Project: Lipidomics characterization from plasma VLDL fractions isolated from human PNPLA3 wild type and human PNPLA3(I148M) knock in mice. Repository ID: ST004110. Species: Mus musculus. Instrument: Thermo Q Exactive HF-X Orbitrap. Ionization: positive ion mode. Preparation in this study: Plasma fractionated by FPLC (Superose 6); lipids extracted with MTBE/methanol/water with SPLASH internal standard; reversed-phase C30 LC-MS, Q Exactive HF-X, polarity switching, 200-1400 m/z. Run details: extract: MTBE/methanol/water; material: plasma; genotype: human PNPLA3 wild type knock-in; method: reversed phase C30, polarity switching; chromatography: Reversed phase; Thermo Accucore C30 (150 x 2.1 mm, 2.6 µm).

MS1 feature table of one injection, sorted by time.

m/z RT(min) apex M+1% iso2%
203.1390 19.19 2.8e5 - -
381.1492 19.19 2.4e5 - -
1143.3692 19.22 7.1e5 90 65
739.5730 19.22 6.4e5 - -
1142.3680 19.22 5.6e5 - -
1083.9762 19.22 3.7e5 - -
739.7043 19.22 3.1e5 - -
506.5129 19.22 2.4e5 - -
975.9425 19.23 6.3e5 59 -
1012.9374 19.23 4.2e5 - -
248.0453 19.23 2.5e5 - -
291.2536 19.23 2.5e5 - -
774.7895 19.23 2.3e5 - -
376.3184 19.24 6.2e5 - -
217.1198 19.24 2.5e5 - -
255.2178 19.24 2.4e5 - -
406.2928 19.24 2.4e5 - -
452.3579 19.24 2.2e5 - -
283.1755 19.26 4.5e5 - -
864.7082 19.26 3.4e5 - -
1347.3931 19.27 4.2e5 77 92
1331.3792 19.27 3.8e5 73 -
660.6091 19.27 3.5e5 - -
707.4916 19.27 2.5e5 - -
313.1981 19.27 2.4e5 - -
381.1493 19.29 2.4e5 - -
549.4821 19.29 2.3e5 - -
265.2021 19.29 2.2e5 - -
207.1602 19.30 4.2e5 - -
934.8800 19.30 2.8e5 - -
202.1437 19.30 2.7e5 - -
279.1813 19.30 2.6e5 - -
551.5417 19.30 2.6e5 - -
812.6551 19.32 5.6e5 67 -
201.1597 19.32 3.5e5 - -
929.8147 19.33 8.1e5 62 -
924.8593 19.33 3.5e5 - -
610.5956 19.33 3.1e5 - -
226.0991 19.33 2.8e5 - -
260.1352 19.35 3.1e5 - -
740.7030 19.35 2.8e5 - -
455.3773 19.35 2.8e5 - -
1007.8638 19.36 6.1e5 - -
593.5665 19.36 5.3e5 - -
383.3307 19.36 3.0e5 - -
757.6930 19.36 2.5e5 - -
918.7449 19.38 2.6e5 - -
248.1353 19.38 2.5e5 - -
769.6922 19.38 2.4e5 - -
574.5753 19.38 2.4e5 - -
696.6869 19.39 2.9e5 - -
971.7106 19.40 3.5e5 - -
265.0906 19.40 3.0e5 - -
536.5042 19.40 2.7e5 - -
323.1452 19.40 2.6e5 - -
496.3847 19.40 2.2e5 - -
282.1175 19.40 2.2e5 - -
1016.7708 19.42 3.6e5 - -
295.1877 19.42 2.9e5 - -
235.1301 19.42 2.8e5 - -
891.7270 19.42 2.4e5 - -
202.1380 19.43 2.3e5 - -
719.6491 19.43 2.2e5 - -
631.5638 19.45 7.5e5 - -
313.1167 19.45 3.2e5 - -
605.5479 19.45 3.0e5 - -
537.5053 19.45 2.5e5 - -
287.1465 19.45 2.4e5 - -
308.2430 19.45 2.4e5 - -
248.1242 19.45 2.2e5 - -
661.6075 19.46 5.9e5 - -
770.6902 19.46 4.1e5 - -
921.6952 19.46 3.5e5 - -
243.1564 19.46 2.9e5 - -
325.1982 19.46 2.6e5 - -
313.9961 19.46 2.5e5 - -
916.7396 19.48 1.0e6 71 -
840.7082 19.48 5.8e5 53 -
761.6714 19.48 3.9e5 - -
512.3010 19.48 2.8e5 - -
659.5137 19.48 2.8e5 - -
227.2116 19.48 2.6e5 - -
893.7221 19.48 2.5e5 - -
339.0513 19.48 2.3e5 - -
1027.9135 19.48 2.2e5 - -
726.6947 19.49 3.9e5 - -
759.7524 19.49 2.7e5 - -
327.1775 19.49 2.3e5 - -
329.1933 19.49 2.3e5 - -
712.6448 19.51 2.9e5 - -
621.6226 19.51 2.5e5 - -
289.1620 19.51 2.4e5 - -
582.5642 19.52 4.0e5 - -
629.6345 19.52 2.6e5 - -
1216.3876 19.54 5.3e5 121 -
890.7235 19.54 3.4e5 - -
259.1400 19.54 3.0e5 - -
406.3290 19.55 5.1e5 - -
255.0749 19.55 3.4e5 - -
691.6988 19.55 2.7e5 - -
670.6329 19.55 2.4e5 - -
788.8951 19.56 4.5e5 - -
730.6612 19.56 3.2e5 - -
313.1615 19.56 2.7e5 - -
1421.4099 19.56 2.5e5 - -
738.6610 19.56 2.5e5 - -
645.6315 19.56 2.4e5 - -
283.2127 19.56 2.3e5 - -
369.2976 19.56 2.2e5 - -
532.5285 19.58 5.8e5 - -
1423.4083 19.58 3.1e5 - -
549.4819 19.58 2.6e5 - -
280.0965 19.58 2.5e5 - -
313.9961 19.58 2.4e5 - -
231.1349 19.58 2.3e5 - -
232.1544 19.58 2.3e5 - -
249.1707 19.58 2.3e5 - -
1379.3886 19.58 2.2e5 - -
866.7234 19.59 1.1e6 - -
469.3931 19.59 2.7e5 - -
345.1883 19.59 2.5e5 - -
291.2536 19.59 2.4e5 - -
631.6494 19.59 2.4e5 - -
301.1618 19.59 2.2e5 - -
615.5646 19.59 2.2e5 - -
265.1657 19.61 3.0e5 - -
758.2224 19.61 3.0e5 - -
203.1390 19.61 2.7e5 - -
241.1294 19.61 2.6e5 - -
337.2343 19.61 2.6e5 - -
688.5215 19.61 2.2e5 - -
997.7262 19.62 8.2e5 76 -
725.6880 19.62 4.4e5 - -
1013.7928 19.62 4.4e5 - -
283.0802 19.62 3.4e5 - -
771.6729 19.62 2.9e5 - -
871.6793 19.62 2.6e5 - -
764.6763 19.64 7.1e5 48 -
1063.8073 19.64 4.6e5 - -
369.3497 19.64 2.8e5 - -
319.2841 19.64 2.6e5 - -
620.6206 19.65 3.3e5 - -
567.4923 19.65 2.3e5 - -
618.5985 19.67 3.7e5 - -
266.1726 19.67 3.5e5 - -
732.7244 19.67 3.3e5 - -
226.0990 19.67 3.0e5 - -
494.4761 19.67 2.3e5 - -
786.6852 19.68 6.8e5 - -
390.2978 19.68 3.4e5 - -
665.4603 19.68 2.2e5 - -
867.7275 19.70 6.2e5 - -
605.5479 19.70 3.6e5 - -
276.1190 19.70 3.6e5 - -
814.7140 19.70 2.5e5 - -
248.1240 19.70 2.2e5 - -
425.3662 19.71 2.6e5 - -
551.2407 19.74 3.1e5 - -
621.6224 19.74 2.9e5 - -
963.7769 19.74 2.9e5 72 -
295.1877 19.74 2.4e5 - -
388.2540 19.74 2.2e5 - -
760.6665 19.75 8.4e5 - -
392.3133 19.75 4.8e5 - -
917.7433 19.75 3.2e5 - -
752.6765 19.75 2.9e5 - -
280.0966 19.75 2.4e5 - -
202.1436 19.75 2.4e5 - -
837.5916 19.75 2.3e5 - -
624.6111 19.77 3.8e5 - -
1290.4056 19.79 4.5e5 - -
710.7023 19.79 3.2e5 - -
744.6742 19.79 3.2e5 - -
237.1333 19.79 2.5e5 - -
1291.4066 19.80 6.3e5 95 59
890.7240 19.80 4.3e5 - -
255.0852 19.80 3.7e5 - -
285.1670 19.80 3.6e5 - -
409.3119 19.80 3.4e5 - -
243.1563 19.80 2.3e5 - -
310.2350 19.81 5.8e5 - -
604.5467 19.81 5.0e5 - -
276.1066 19.81 3.9e5 - -
1222.1051 19.81 3.8e5 - -
766.7179 19.81 3.3e5 - -
209.1536 19.81 3.1e5 - -
339.0513 19.81 2.4e5 - -
691.6123 19.81 2.3e5 - -
239.0800 19.83 2.6e5 - -
1039.8076 19.84 6.7e5 84 -
663.6684 19.84 3.8e5 - -
679.6359 19.84 3.5e5 - -
730.7631 19.84 2.7e5 - -
740.7111 19.86 7.1e5 53 -
603.5827 19.86 4.6e5 - -
213.1097 19.86 4.1e5 - -
628.5000 19.86 2.5e5 - -
688.5207 19.86 2.2e5 - -
211.1804 19.87 3.3e5 - -
841.7119 19.87 2.9e5 - -
301.1619 19.87 2.8e5 - -
287.1464 19.87 2.7e5 - -
279.1814 19.87 2.7e5 - -
510.4042 19.87 2.6e5 - -
452.3580 19.87 2.3e5 - -
345.1883 19.87 2.2e5 - -
994.7867 19.89 9.3e5 70 39
759.6732 19.89 6.1e5 - -
253.1406 19.89 5.3e5 - -
847.6791 19.89 4.6e5 67 -
259.1400 19.89 2.7e5 - -
295.2490 19.89 2.5e5 - -
307.2487 19.89 2.4e5 - -
631.6483 19.89 2.3e5 - -
605.5792 19.90 9.5e5 - -
940.7801 19.90 4.2e5 - -
309.2278 19.90 3.1e5 - -
785.8223 19.90 2.9e5 - -
249.1705 19.90 2.5e5 - -
267.2178 19.92 4.3e5 - -
579.5730 19.92 3.9e5 - -
939.6844 19.92 3.5e5 - -
563.5781 19.92 3.5e5 - -
522.5077 19.92 3.0e5 - -
771.6731 19.92 2.9e5 - -
686.6553 19.92 2.6e5 - -
506.5126 19.92 2.4e5 - -
897.6948 19.93 8.2e5 54 -
254.1244 19.93 3.3e5 - -
272.9696 19.93 2.5e5 - -
837.5917 19.94 2.6e5 - -
778.6924 19.96 5.5e5 59 -
620.6206 19.96 4.4e5 - -
336.3258 19.96 3.4e5 - -
354.3365 19.96 3.2e5 - -
963.7768 19.96 3.1e5 - -
229.1658 19.96 2.6e5 - -
443.3343 19.97 4.1e5 - -
207.0853 19.97 4.0e5 - -
269.1720 19.97 3.6e5 - -
551.2406 19.97 3.4e5 - -
739.7036 19.97 3.0e5 - -
227.2117 19.97 2.8e5 - -
802.8203 19.97 2.7e5 - -
237.1336 19.97 2.6e5 - -
689.6392 19.99 7.1e5 - -
903.8853 19.99 4.9e5 68 -
1011.9178 19.99 3.7e5 73 -
733.7220 19.99 3.6e5 - -
425.3661 19.99 3.3e5 - -
313.9962 19.99 2.8e5 - -
758.2221 19.99 2.3e5 - -
940.8827 20.00 9.7e5 62 -
629.6344 20.00 4.4e5 - -
890.7808 20.00 4.2e5 - -
967.7984 20.00 3.8e5 - -
946.8331 20.00 3.6e5 - -
1027.9125 20.00 2.6e5 - -
965.7003 20.02 7.2e5 79 -
830.7229 20.02 4.5e5 - -
231.1591 20.02 3.4e5 - -
549.4817 20.02 2.9e5 - -
257.1606 20.02 2.5e5 - -
923.8545 20.03 1.0e6 53 -
236.1871 20.03 9.4e5 - -
804.7084 20.03 4.5e5 52 -
751.6325 20.03 3.6e5 - -
256.1755 20.03 3.6e5 - -
1365.4266 20.03 3.3e5 114 99
596.5795 20.03 3.2e5 - -
241.0956 20.03 3.1e5 - -
785.8222 20.03 3.0e5 - -
289.1619 20.03 2.9e5 - -
633.5810 20.03 2.6e5 - -
671.6815 20.03 2.6e5 - -
383.3305 20.05 6.6e5 - -
1072.9424 20.05 3.4e5 - -
241.2021 20.05 3.2e5 - -
235.1551 20.05 3.2e5 - -
381.1493 20.05 2.9e5 - -
761.7523 20.05 2.9e5 - -
293.2696 20.05 2.5e5 - -
285.1307 20.06 9.2e5 - -
680.6931 20.06 5.0e5 - -
290.2337 20.06 3.2e5 - -
947.9112 20.06 3.2e5 - -
621.6218 20.06 3.1e5 - -
223.1176 20.07 3.3e5 - -
685.5538 20.07 3.0e5 - -
325.1981 20.07 2.5e5 - -
881.7197 20.09 4.7e5 - -
243.1091 20.09 3.9e5 - -
226.9514 20.09 3.4e5 - -
282.1173 20.09 2.4e5 - -
390.2976 20.10 3.0e5 - -
746.5629 20.10 3.0e5 - -
724.7182 20.12 6.3e5 - -
421.3518 20.12 3.9e5 - -
740.5777 20.12 3.1e5 - -
269.1970 20.12 3.0e5 - -
266.1474 20.12 2.9e5 - -
579.5734 20.12 2.5e5 - -
563.5779 20.12 2.3e5 - -
279.1813 20.12 2.2e5 - -
665.4613 20.12 2.2e5 - -
966.7959 20.13 7.1e5 - -
237.1333 20.13 2.7e5 - -
392.2879 20.13 2.7e5 - -
939.7771 20.15 7.1e5 61 -
537.5058 20.15 3.8e5 - -
739.7037 20.15 3.2e5 - -
730.7624 20.15 3.0e5 - -
409.3118 20.15 2.9e5 - -
309.2277 20.15 2.7e5 - -
923.7113 20.16 9.6e5 49 -
847.6786 20.16 4.9e5 - -
204.1173 20.16 3.7e5 - -
631.6486 20.16 3.3e5 - -
213.0866 20.16 3.2e5 - -
345.1881 20.16 3.1e5 - -
295.1876 20.16 3.0e5 - -
649.6574 20.16 2.9e5 - -
227.1866 20.16 2.6e5 - -
313.1617 20.16 2.5e5 - -
283.0799 20.16 2.4e5 - -
755.7320 20.16 2.3e5 - -
973.7257 20.18 1.1e6 57 -
1039.8076 20.18 5.5e5 94 -
989.7960 20.18 5.1e5 - -
409.2546 20.18 3.9e5 - -
860.7653 20.18 3.3e5 - -
770.6910 20.18 3.1e5 - -
248.1867 20.18 2.9e5 - -
226.0990 20.18 2.9e5 - -
551.2406 20.18 2.9e5 - -
744.6734 20.18 2.6e5 - -
766.6890 20.19 9.2e5 54 -
732.7235 20.21 6.3e5 - -
707.6448 20.21 3.2e5 - -
282.1171 20.21 3.1e5 - -
268.1020 20.21 2.9e5 - -
823.6786 20.22 1.1e6 55 -
882.7559 20.22 8.4e5 - -
856.7393 20.22 6.3e5 81 -
889.7602 20.22 6.0e5 - -
941.7010 20.22 4.2e5 - -
645.6313 20.22 3.8e5 - -
230.1943 20.22 2.6e5 - -
212.1586 20.22 2.4e5 - -
1230.1674 20.23 7.5e5 86 42
317.1568 20.23 3.7e5 - -
512.3008 20.23 3.3e5 - -
201.1596 20.23 2.6e5 - -
797.6625 20.25 7.4e5 55 -
1338.2005 20.25 5.6e5 - -
643.6500 20.25 4.2e5 - -
229.1658 20.25 3.7e5 - -
1567.4233 20.25 3.2e5 - -
1272.1179 20.26 9.3e5 103 47
1548.3867 20.26 7.2e5 90 -
1565.4141 20.26 5.9e5 - -
227.1753 20.26 5.4e5 - -
227.1002 20.26 4.3e5 - -
761.7534 20.26 3.4e5 - -
863.7437 20.26 3.4e5 - -
915.7760 20.28 1.1e6 - -
1572.4331 20.28 8.7e5 129 -
575.5874 20.28 6.2e5 - -
546.5441 20.28 5.9e5 - -
383.3305 20.28 4.8e5 - -
215.0790 20.28 4.4e5 - -
231.1451 20.28 4.0e5 - -
277.1405 20.28 3.4e5 - -
607.6046 20.28 2.9e5 - -
272.9695 20.28 2.4e5 - -
635.6366 20.29 5.4e5 - -
333.1880 20.29 3.8e5 - -
336.3258 20.29 3.1e5 - -
510.4038 20.29 2.9e5 - -
265.1655 20.29 2.7e5 - -
1239.1304 20.31 7.5e5 - -
913.7982 20.31 5.1e5 67 -
754.6919 20.31 4.8e5 - -
224.1755 20.31 3.1e5 - -
916.7797 20.32 7.8e5 - -
891.6840 20.32 7.6e5 71 -
1244.0854 20.32 4.8e5 113 -
369.3504 20.32 4.7e5 - -
211.1803 20.32 4.6e5 - -
938.7994 20.32 4.6e5 - -
217.6902 20.32 4.1e5 - -
546.2852 20.32 4.0e5 - -
364.3420 20.32 3.9e5 - -
363.3102 20.32 3.6e5 - -
231.1592 20.32 3.5e5 - -
571.4613 20.32 3.2e5 - -
1072.9422 20.32 2.8e5 - -
885.6738 20.34 1.0e6 71 -
975.7409 20.34 9.0e5 58 -
217.6838 20.34 6.7e5 - -
